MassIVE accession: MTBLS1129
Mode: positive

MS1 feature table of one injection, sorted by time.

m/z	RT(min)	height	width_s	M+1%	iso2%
375.250	6.67	5.7e3	3	20	-
297.240	6.67	4.7e3	6	-	-
274.656	6.68	7.9e3	4	29	-
239.969	6.68	7.4e3	2	-	-
272.936	6.68	5.5e3	5	-	-
368.351	6.68	5.3e3	3	-	-
692.459	6.70	7.3e3	4	36	-
722.503	6.70	5.7e3	5	40	-
349.295	6.71	3.1e4	3	-	-
343.224	6.71	7.1e3	4	26	-
305.269	6.72	3.7e4	3	16	7
350.325	6.72	1.7e4	4	20	-
151.096	6.72	7.4e3	3	-	-
394.350	6.72	6.1e3	4	22	-
464.536	6.72	4.6e3	3	-	-
228.233	6.73	1.2e4	3	-	-
678.479	6.73	7.4e3	4	36	-
648.435	6.74	6.5e3	4	38	-
452.313	6.75	5.2e4	5	18	-
474.297	6.75	4.5e3	5	27	-
634.450	6.75	9.3e3	4	32	7
590.425	6.77	9.5e3	5	-	-
604.404	6.77	5.4e3	5	-	-
184.003	6.78	8.1e3	32	-	-
546.400	6.79	9.4e3	5	29	-
490.329	6.80	4.6e4	3	20	6
534.391	6.80	9.0e3	4	23	-
394.269	6.80	8.9e3	3	25	-
677.339	6.80	5.2e3	3	37	20
560.379	6.80	4.7e3	4	34	-
502.372	6.81	5.9e3	5	-	-
605.546	6.81	5.7e3	2	-	-
507.328	6.81	4.5e3	4	-	-
463.302	6.82	4.5e3	5	-	-
419.276	6.83	6.1e3	5	25	-
375.249	6.84	6.6e3	8	20	-
454.326	6.84	5.1e3	4	24	-
516.355	6.84	4.3e3	5	-	-
245.635	6.85	4.2e3	4	32	-
474.295	6.86	5.8e3	3	-	-
268.301	6.87	6.1e3	4	-	-
496.375	6.87	5.4e3	3	21	-
430.386	6.88	2.9e4	3	21	3
260.638	6.88	8.1e3	4	-	-
502.214	6.88	5.4e3	7	32	-
450.354	6.88	9.5e3	3	25	-
428.586	6.88	7.5e3	2	-	-
341.304	6.89	4.2e4	3	22	-
504.306	6.89	1.2e4	3	26	-
520.275	6.89	5.6e3	3	27	-
104.107	6.91	2.5e4	3	5	-
546.353	6.91	2.3e4	3	25	5
281.662	6.91	1.7e4	3	28	-
608.324	6.91	6.2e3	3	36	11
115.963	6.93	5.7e3	170	-	-
603.533	6.93	4.7e3	21	-	-
272.933	6.95	4.2e3	3	-	-
312.364	6.96	8.1e3	4	24	-
400.378	6.97	9.5e3	3	24	-
309.204	6.97	9.4e3	3	-	-
478.327	6.97	6.6e3	6	27	-
217.104	6.97	5.8e3	18	-	-
261.130	6.98	4.4e3	5	-	-
450.291	6.98	4.4e3	14	-	-
688.519	6.98	8.3e3	4	35	-
297.239	6.98	4.3e3	4	21	-
644.493	7.00	1.1e4	4	32	-
285.241	7.00	1.3e4	4	17	-
387.206	7.00	7.5e3	3	-	-
441.188	7.00	5.6e3	4	24	-
198.941	7.01	1.3e4	2	-	-
101.950	7.01	8.6e3	1	-	-
151.035	7.01	5.8e3	17	-	-
480.404	7.02	2.4e4	3	-	-
725.554	7.02	2.2e4	5	34	12
566.277	7.02	1.9e4	4	31	-
808.582	7.02	1.8e4	5	38	-
600.467	7.02	1.3e4	3	28	-
448.290	7.02	6.2e3	3	-	-
754.534	7.02	6.2e3	5	36	-
778.533	7.02	5.8e3	5	44	-
302.616	7.02	5.5e3	4	-	-
399.217	7.02	4.3e3	3	-	-
538.243	7.03	1.9e4	3	26	41
269.643	7.03	1.5e4	4	-	-
461.264	7.03	1.5e4	4	21	-
804.548	7.03	9.3e3	5	42	-
588.258	7.03	6.1e3	4	-	-
583.264	7.03	6.0e3	4	28	-
482.721	7.03	3.8e4	3	-	-
477.229	7.03	3.6e4	4	18	-
501.298	7.03	2.8e4	3	45	-
310.309	7.03	1.3e4	3	21	-
482.838	7.03	1.2e4	2	30	-
518.254	7.03	1.1e4	4	-	-
963.639	7.03	5.7e3	3	47	-
290.139	7.03	5.1e3	4	-	-
273.163	7.04	6.8e3	3	-	-
500.244	7.04	6.2e3	4	-	-
522.320	7.05	4.6e4	3	53	-
514.332	7.05	7.1e3	3	65	-
541.293	7.05	6.7e3	3	49	-
487.278	7.05	4.7e4	3	-	-
556.442	7.05	1.3e4	3	-	-
530.378	7.05	1.3e4	3	-	-
282.669	7.05	1.1e4	4	-	-
646.278	7.05	1.1e4	3	-	-
546.774	7.05	9.4e3	2	-	-
273.670	7.05	4.7e3	3	-	-
524.903	7.06	3.5e4	3	47	-
543.344	7.06	3.2e4	3	53	-
506.359	7.06	2.2e4	3	26	6
631.329	7.06	2.1e4	3	22	-
526.023	7.06	1.3e4	2	-	-
184.073	7.06	7.3e3	3	-	-
332.628	7.06	6.5e3	5	36	-
315.649	7.06	6.4e3	4	39	-
294.186	7.06	6.0e3	3	26	-
552.331	7.06	5.4e3	3	51	-
630.305	7.06	5.1e3	3	-	-
311.162	7.06	4.7e3	4	-	-
370.366	7.06	4.6e3	3	25	-
475.280	7.06	4.2e3	8	-	-
290.669	7.06	2.3e4	4	32	-
323.638	7.06	1.8e4	4	27	-
626.303	7.06	8.3e3	4	22	25
614.334	7.06	6.8e3	3	33	-
554.332	7.06	5.6e3	3	63	-
535.358	7.06	5.5e3	3	81	-
512.416	7.07	1.6e4	3	25	-
625.313	7.07	1.5e4	4	-	-
735.416	7.07	1.0e4	3	37	-
592.346	7.07	8.9e3	4	36	21
303.192	7.07	5.0e3	4	42	-
376.319	7.08	6.9e3	4	26	-
517.369	7.08	4.7e3	3	30	-
468.389	7.09	1.3e4	3	23	-
125.085	7.09	4.9e3	5	-	-
473.346	7.09	7.6e3	4	20	-
407.335	7.10	5.7e3	4	-	-
184.003	7.10	5.5e3	13	-	-
429.319	7.11	1.0e4	3	-	-
424.363	7.11	5.7e3	3	24	-
385.291	7.12	9.5e3	3	21	-
280.263	7.12	4.2e3	4	-	-
441.297	7.13	1.3e4	3	26	-
341.266	7.13	8.3e3	3	23	-
363.311	7.13	5.9e3	3	30	-
239.966	7.13	4.8e3	5	-	-
508.341	7.13	5.4e4	3	22	4
530.320	7.13	7.3e3	3	24	-
297.241	7.13	4.4e3	4	-	-
425.266	7.15	3.6e4	3	22	-
413.221	7.15	1.8e4	3	23	-
403.283	7.15	1.3e4	3	25	-
221.120	7.15	4.8e3	3	33	-
311.257	7.15	1.5e4	3	20	-
329.269	7.15	1.1e4	3	21	-
184.111	7.15	1.1e4	3	22	-
237.219	7.15	1.1e4	4	-	-
294.671	7.15	6.0e3	4	41	-
572.368	7.16	7.7e3	4	-	-
351.248	7.16	5.0e3	4	-	-
450.302	7.16	5.7e3	2	-	-
369.350	7.18	8.8e3	29	28	-
412.777	7.18	4.5e3	62	31	-
472.363	7.18	4.4e3	10	-	-
225.911	7.19	7.7e3	63	-	-
341.304	7.19	7.7e3	11	-	-
548.296	7.20	1.2e4	11	23	-
564.261	7.20	6.9e3	8	-	-
526.314	7.20	5.0e4	9	22	4
788.610	7.20	4.8e3	15	-	-
341.178	7.21	3.9e4	3	20	-
359.150	7.21	9.8e3	3	23	-
285.221	7.21	6.9e3	3	19	-
282.635	7.21	5.8e3	8	49	-
325.199	7.21	5.2e3	3	-	-
252.643	7.22	4.1e4	3	22	-
735.420	7.22	2.7e4	3	39	11
461.234	7.22	1.7e4	3	22	-
445.269	7.22	9.0e3	4	21	-
253.652	7.22	7.4e3	3	27	-
751.394	7.22	5.3e3	2	38	-
300.290	7.22	5.0e3	3	-	-
567.270	7.22	4.8e3	4	-	-
572.262	7.22	4.5e3	3	34	-
504.278	7.23	3.8e4	3	21	-
725.554	7.23	3.5e4	4	-	-
466.721	7.23	2.9e4	3	6	-
294.315	7.23	2.1e4	3	22	-
490.326	7.23	1.9e4	3	19	-
522.249	7.23	1.4e4	4	26	48
485.303	7.23	9.2e3	3	56	-
550.283	7.23	8.9e3	3	34	21
466.832	7.23	8.1e3	2	-	-
484.251	7.23	7.8e3	4	-	-
450.329	7.23	6.7e3	2	21	-
263.237	7.23	6.4e3	4	-	-
312.327	7.23	5.9e3	2	22	-
534.302	7.23	5.7e3	3	41	29
502.261	7.23	5.0e3	4	22	-
506.292	7.23	4.6e3	3	-	-
337.273	7.24	9.2e3	3	-	-
448.318	7.24	5.1e3	4	-	-
530.359	7.24	1.6e4	3	25	-
388.395	7.25	4.6e4	3	23	-
463.249	7.25	4.3e3	3	29	-
379.284	7.25	9.3e3	3	22	-
401.266	7.25	8.5e3	4	23	-
733.401	7.25	7.6e3	3	42	-
104.106	7.26	2.1e4	4	6	-
374.302	7.26	1.0e4	4	24	-
274.673	7.26	9.8e3	4	34	-
485.112	7.27	2.1e4	3	36	23
282.277	7.27	4.4e3	4	-	-
456.404	7.28	4.9e4	3	26	4
279.233	7.29	3.9e4	3	16	-
317.178	7.29	1.5e4	3	18	-
335.152	7.29	8.4e3	3	19	-
482.420	7.29	3.7e4	3	28	-
217.104	7.30	6.1e3	18	-	-
751.412	7.31	1.3e4	3	-	-
494.354	7.31	5.4e3	2	-	-
493.340	7.32	1.7e4	1	-	-
514.327	7.32	9.3e3	4	-	-
423.259	7.33	9.9e3	3	35	-
393.233	7.33	6.8e3	4	-	-
439.236	7.33	5.2e4	3	22	4
197.120	7.33	4.8e4	3	23	-
245.227	7.33	3.1e4	3	17	-
319.195	7.33	1.5e4	3	17	8
374.258	7.33	1.2e4	3	48	-
456.225	7.33	8.2e3	3	22	-
189.130	7.33	7.6e3	3	36	-
746.574	7.33	7.0e3	4	30	-
393.228	7.33	6.5e3	3	-	-
206.106	7.33	5.2e3	3	35	-
411.202	7.33	4.5e3	3	25	-
355.284	7.34	3.1e4	3	24	-
340.392	7.35	2.1e4	3	23	-
536.407	7.35	1.6e4	3	-	-
382.441	7.35	8.8e3	3	27	-
702.536	7.37	4.7e3	4	-	-
326.305	7.37	5.7e3	3	19	-
437.194	7.37	4.4e3	13	-	-
658.509	7.38	5.1e3	3	39	-
125.086	7.39	7.2e3	18	-	-
428.335	7.39	6.6e3	36	29	-
146.979	7.39	5.5e3	57	-	-
229.139	7.40	4.6e3	16	-	-
735.415	7.41	1.1e4	3	-	-
614.485	7.41	5.8e3	4	39	-
478.327	7.41	5.8e3	31	-	-
217.104	7.41	7.0e3	7	-	-
472.364	7.41	5.2e3	19	-	-
399.769	7.42	7.3e3	71	-	-
100.957	7.42	5.9e3	72	-	-
125.083	7.42	7.6e3	4	-	-
570.458	7.44	7.5e3	4	31	-
182.962	7.44	4.2e3	95	-	-
526.429	7.46	7.4e3	4	31	-
351.217	7.46	2.4e4	3	32	14
435.180	7.46	1.1e4	3	26	-
744.590	7.46	8.1e3	10	-	-
717.415	7.46	5.2e3	3	47	31
383.166	7.46	5.1e3	3	23	-
311.236	7.47	4.0e4	3	20	3
518.359	7.47	1.4e4	3	26	10
293.225	7.47	8.4e3	3	27	-
768.567	7.47	5.0e3	6	-	-
755.538	7.47	4.8e3	6	-	-
735.392	7.47	4.6e3	3	-	-
790.553	7.47	4.5e3	10	-	-
718.573	7.47	5.4e3	16	55	-
482.405	7.48	5.9e3	4	27	-
480.343	7.48	4.6e3	3	-	-
305.247	7.48	9.9e3	4	22	-
396.457	7.49	2.1e4	3	25	-
562.425	7.49	1.0e4	4	30	-
679.415	7.49	5.4e3	3	39	-
229.139	7.49	4.6e3	6	-	-
361.233	7.50	1.1e4	5	-	-
217.107	7.50	6.2e3	2	-	-
399.312	7.50	4.7e3	2	-	-
280.095	7.51	6.3e3	11	-	-
310.310	7.51	5.7e3	7	-	-
256.263	7.51	1.6e4	4	17	-
400.304	7.52	4.8e3	85	-	-
133.063	7.52	4.3e3	109	-	-
343.286	7.52	7.2e3	29	53	-
378.296	7.53	5.0e3	7	-	-
311.150	7.54	1.3e4	3	27	39
334.204	7.54	5.9e3	3	20	-
237.219	7.55	2.8e4	3	16	-
352.178	7.55	1.3e4	3	20	38
219.210	7.55	9.0e3	4	15	-
318.225	7.55	4.6e3	3	33	-
720.043	7.56	3.1e4	2	46	-
735.671	7.56	1.5e4	2	-	-
368.198	7.56	1.2e4	3	40	-
721.185	7.56	7.8e3	2	-	-
742.778	7.56	5.7e3	1	-	-
753.364	7.56	4.9e3	3	-	-
455.179	7.56	1.2e4	3	23	-
796.546	7.56	8.2e3	3	-	-
159.076	7.56	7.3e3	3	-	-
377.184	7.56	6.4e3	3	47	-
714.737	7.56	6.3e3	2	-	-
804.398	7.56	4.9e3	3	40	-
753.357	7.56	4.6e3	3	-	-
741.403	7.57	1.5e4	3	-	-
341.304	7.57	7.4e3	15	-	-
740.484	7.58	3.2e4	4	-	-
717.678	7.58	5.1e4	2	13	-
484.435	7.58	1.2e4	3	32	-
712.452	7.58	1.0e4	3	70	-
717.892	7.58	8.9e3	1	-	-
583.323	7.58	6.7e3	13	32	-
147.044	7.58	6.3e3	1	-	-
739.393	7.58	5.2e3	2	-	-
269.227	7.59	3.5e4	3	-	-
327.216	7.59	2.0e4	3	30	-
305.562	7.59	1.9e4	2	-	-
221.154	7.59	1.8e4	3	11	-
669.416	7.59	1.6e4	4	31	10
235.169	7.59	1.1e4	3	-	-
687.388	7.59	9.5e3	3	38	44
813.683	7.59	6.2e3	55	48	29
850.549	7.59	6.0e3	2	-	-
207.136	7.59	5.6e3	3	-	-
365.163	7.59	5.4e3	4	-	-
118.065	7.59	1.6e4	84	-	-
510.451	7.59	1.2e4	3	31	-
411.180	7.59	1.0e4	5	23	-
623.315	7.59	8.1e3	15	-	-
782.851	7.59	7.1e3	3	-	-
359.165	7.59	6.3e3	3	-	-
850.558	7.59	6.3e3	3	-	-
270.279	7.60	3.2e4	3	-	-
744.587	7.60	1.1e4	9	48	-
480.343	7.60	4.9e3	4	-	-
271.279	7.60	4.7e3	4	-	-
741.487	7.61	8.0e3	3	-	-
731.370	7.61	5.2e3	3	42	-
282.277	7.62	2.9e4	4	19	-
410.472	7.62	2.3e4	3	27	-
734.565	7.62	5.7e3	17	-	-
425.287	7.62	9.8e3	3	24	-
313.272	7.62	9.6e3	3	24	-
217.101	7.65	5.9e3	4	-	-
387.182	7.66	2.4e4	4	20	32
369.209	7.66	1.9e4	3	19	-
437.195	7.66	6.2e3	17	28	-
229.142	7.66	4.6e3	2	-	-
375.227	7.67	1.7e4	3	-	-
376.319	7.68	2.2e4	4	22	-
627.534	7.68	8.9e3	58	-	-
605.550	7.68	8.8e3	60	37	-
848.540	7.68	6.8e3	3	-	-
812.609	7.68	4.8e3	12	-	-
766.568	7.69	3.2e4	3	35	95
319.193	7.69	3.2e4	3	19	-
876.568	7.69	1.3e4	3	40	21
741.537	7.69	1.2e4	3	66	-
872.537	7.69	1.1e4	3	37	22
802.535	7.69	1.1e4	3	-	-
796.587	7.69	8.7e3	3	-	-
603.535	7.69	8.4e3	62	-	-
824.553	7.69	8.3e3	4	29	-
360.221	7.69	8.3e3	3	-	-
666.478	7.69	7.0e3	4	-	-
822.528	7.69	6.9e3	3	34	-
577.519	7.69	5.9e3	49	-	-
175.146	7.69	4.7e3	3	-	-
854.566	7.69	5.3e4	3	41	12
782.851	7.69	3.1e4	3	5	-
850.552	7.69	2.5e4	3	35	17
281.247	7.69	2.3e4	3	-	-
700.488	7.69	2.0e4	3	-	-
740.553	7.69	2.0e4	3	-	-
820.518	7.69	1.4e4	3	33	-
707.375	7.69	9.5e3	3	-	-
794.589	7.69	9.1e3	3	-	-
639.389	7.69	9.1e3	3	35	53
344.242	7.69	8.9e3	4	30	19
723.496	7.69	8.3e3	4	-	-
301.076	7.69	7.8e3	17	21	-
728.519	7.69	7.7e3	3	26	-
335.162	7.69	7.7e3	4	19	-
792.586	7.69	6.1e3	3	-	-
341.160	7.69	6.0e3	4	-	-
764.545	7.69	5.8e3	4	-	-
846.528	7.69	5.7e3	3	30	-
808.873	7.69	5.6e3	2	-	-
745.480	7.69	5.2e3	3	-	-
804.839	7.69	5.1e3	2	-	-
836.668	7.69	4.8e3	3	55	-
303.217	7.69	4.6e3	4	-	-
325.211	7.70	1.8e4	4	17	-
